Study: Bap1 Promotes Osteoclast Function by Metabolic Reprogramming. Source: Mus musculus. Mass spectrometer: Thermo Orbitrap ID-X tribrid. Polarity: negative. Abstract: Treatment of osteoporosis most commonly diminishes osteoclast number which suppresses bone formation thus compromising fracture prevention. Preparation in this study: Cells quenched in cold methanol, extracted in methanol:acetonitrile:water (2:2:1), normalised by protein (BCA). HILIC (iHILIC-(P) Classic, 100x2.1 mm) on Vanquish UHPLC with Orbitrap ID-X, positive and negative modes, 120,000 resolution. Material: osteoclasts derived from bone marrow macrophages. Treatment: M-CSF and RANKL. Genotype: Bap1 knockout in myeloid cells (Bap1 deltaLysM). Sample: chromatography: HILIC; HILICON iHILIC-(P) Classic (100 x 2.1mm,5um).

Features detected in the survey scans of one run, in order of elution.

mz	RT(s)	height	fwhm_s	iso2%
196.065	287	1.1e4	11	-
163.025	287	1.0e4	13	-
212.023	287	1.0e4	7	-
214.028	287	7.3e3	31	-
227.104	287	7.1e3	7	-
216.025	287	3.7e3	14	-
433.194	287	3.6e3	9	-
199.970	287	2.2e3	30	-
220.029	287	2.2e3	7	-
301.983	287	2.2e3	39	-
303.980	287	2.1e3	22	-
149.024	287	1.5e3	33	-
154.051	287	1.4e3	39	-
102.020	288	3.0e4	45	-
195.976	288	2.2e4	30	-
123.949	288	1.8e4	11	-
193.979	288	1.4e4	39	-
74.940	288	1.2e4	39	-
246.982	288	2.8e3	7	-
212.979	288	2.1e3	24	-
180.947	288	2.0e3	26	-
103.999	288	1.5e3	9	-
181.029	290	4.3e4	5	-
129.019	290	3.8e4	7	-
88.004	290	3.6e4	9	-
116.035	290	3.4e4	19	-
117.019	290	3.2e4	7	-
164.012	290	2.0e4	7	-
152.012	290	4.1e3	18	-
290.775	290	4.0e3	33	-
163.986	290	3.4e3	9	-
166.044	292	3.4e4	7	-
306.077	292	3.3e4	7	-
110.976	292	3.3e4	5	-
80.965	292	2.8e4	9	-
239.004	292	2.8e4	5	-
211.001	292	2.2e4	5	-
269.014	292	2.0e4	5	-
323.079	292	1.9e4	9	-
195.010	292	1.8e4	9	-
283.030	292	1.7e4	7	-
371.102	292	1.6e4	7	-
144.030	292	1.3e4	7	-
149.045	292	1.2e4	7	-
161.057	292	1.2e4	7	-
332.146	292	1.1e4	7	-
302.136	292	1.0e4	12	-
68.996	292	9.5e3	28	-
203.093	292	9.1e3	5	-
316.151	292	8.1e3	7	-
319.007	292	7.7e3	5	-
152.996	292	7.4e3	7	-
135.033	292	7.0e3	11	-
141.030	292	6.3e3	11	-
159.066	292	6.3e3	33	-
171.041	292	6.2e3	5	-
282.033	292	5.9e3	11	-
133.052	292	5.7e3	33	-
236.078	292	5.5e3	7	-
134.061	292	5.3e3	37	-
229.072	292	5.1e3	11	-
307.115	292	5.1e3	5	-
154.087	292	4.7e3	9	-
150.042	292	4.5e3	9	-
272.089	292	4.3e3	11	-
262.039	292	4.2e3	11	-
361.007	292	4.1e3	13	-
122.036	292	3.8e3	9	-
213.077	292	3.5e3	9	-
217.108	292	3.2e3	14	-
222.044	292	3.1e3	7	-
144.992	292	2.9e3	27	-
146.025	292	2.4e3	11	-
132.057	292	2.4e3	20	-
172.061	292	2.3e3	9	-
78.959	292	2.3e3	16	-
134.865	294	2.6e4	105	-
784.154	294	2.4e4	7	-
288.120	294	1.6e4	7	-
391.572	294	1.5e4	7	-
134.866	294	1.1e4	123	-
215.056	294	8.2e3	19	-
152.534	294	7.1e3	7	-
201.077	294	6.6e3	19	-
197.808	294	5.8e3	5	-
184.062	294	5.1e3	11	-
359.157	294	4.6e3	7	-
98.968	294	4.6e3	9	-
144.045	294	4.5e3	11	-
170.997	294	4.4e3	9	-
194.046	294	3.1e3	35	-
239.140	294	3.1e3	9	-
72.993	294	2.9e3	11	-
201.113	294	2.4e3	14	-
87.008	295	3.3e4	10	-
246.018	295	7.1e3	19	-
145.062	295	4.3e3	7	-
115.059	295	3.0e3	18	-
157.062	295	2.7e3	12	-
75.010	295	1.8e3	11	-
75.009	297	3.3e4	19	-
242.080	297	1.7e4	7	-
103.040	297	6.5e3	26	-
71.014	297	5.9e3	17	-
589.209	299	3.4e4	7	-
88.040	299	3.2e4	17	-
341.146	299	3.2e4	7	-
126.905	299	2.9e4	20	-
99.020	299	2.7e4	22	-
130.931	299	2.5e4	17	-
125.899	299	2.0e4	13	-
504.158	299	1.6e4	8	-
130.051	299	1.5e4	32	-
237.125	299	1.4e4	13	-
215.012	299	1.4e4	7	-
412.073	299	1.3e4	13	-
91.040	299	1.3e4	20	-
158.046	299	1.3e4	5	-
95.025	299	1.2e4	17	-
113.036	299	1.1e4	26	-
144.066	299	1.1e4	10	-
171.103	299	1.1e4	17	-
154.947	299	1.1e4	17	-
93.001	299	9.7e3	20	-
102.056	299	9.3e3	34	-
112.999	299	8.9e3	43	-
135.045	299	8.9e3	22	-
87.045	299	8.8e3	19	-
110.025	299	8.8e3	22	-
224.983	299	8.6e3	10	-
141.020	299	8.2e3	12	-
174.986	299	7.3e3	17	-
113.024	299	7.3e3	15	-
366.057	299	7.3e3	12	-
77.014	299	7.1e3	12	-
122.025	299	6.9e3	20	-
115.040	299	6.4e3	17	-
158.082	299	6.2e3	28	-
167.058	299	6.0e3	15	-
160.061	299	4.0e3	24	-
166.051	299	4.0e3	17	-
112.052	301	3.7e4	19	-
77.025	301	3.4e4	8	-
281.249	301	3.3e4	13	-
220.083	301	2.8e4	7	-
176.056	301	2.8e4	7	-
119.035	301	2.6e4	8	-
519.187	301	2.5e4	7	-
625.189	301	2.0e4	12	-
948.292	301	2.0e4	5	-
142.051	301	1.9e4	24	-
143.035	301	1.6e4	24	-
297.244	301	1.6e4	7	-
100.040	301	1.6e4	8	-
334.095	301	1.5e4	8	-
269.213	301	1.5e4	12	-
326.065	301	1.5e4	7	-
129.056	301	1.3e4	17	-
121.029	301	1.2e4	17	-
112.040	301	1.1e4	8	-
157.123	301	1.1e4	17	-
390.102	301	1.0e4	8	-
169.098	301	9.5e3	15	-
164.072	301	9.5e3	15	-
106.041	301	9.2e3	19	-
85.030	301	9.1e3	19	-
161.045	301	9.0e3	20	-
126.056	301	8.9e3	8	-
137.035	301	8.7e3	8	-
420.509	301	8.4e3	8	-
325.184	301	7.6e3	13	-
185.082	301	7.5e3	19	-
639.169	301	7.4e3	7	-
138.031	301	7.2e3	17	-
132.012	301	7.1e3	12	-
92.022	301	7.1e3	22	-
311.169	301	7.0e3	7	-
117.056	301	6.8e3	17	-
126.031	301	6.7e3	30	-
120.057	301	6.5e3	13	-
77.276	301	6.0e3	7	-
215.093	301	5.5e3	19	-
174.957	301	5.4e3	22	-
242.176	301	5.4e3	13	-
96.960	301	4.7e3	19	-
271.228	301	4.6e3	13	-
156.030	301	4.5e3	21	-
599.194	302	3.9e4	7	-
130.087	302	3.8e4	14	-
98.025	302	3.0e4	29	-
95.980	302	2.9e4	12	-
91.030	302	2.8e4	15	-
114.936	302	2.5e4	19	-
125.900	302	2.0e4	17	-
227.202	302	1.9e4	17	-
96.977	302	1.8e4	15	-
270.812	302	1.4e4	13	-
241.217	302	1.4e4	8	-
159.066	302	1.2e4	15	-
205.072	302	1.2e4	8	-
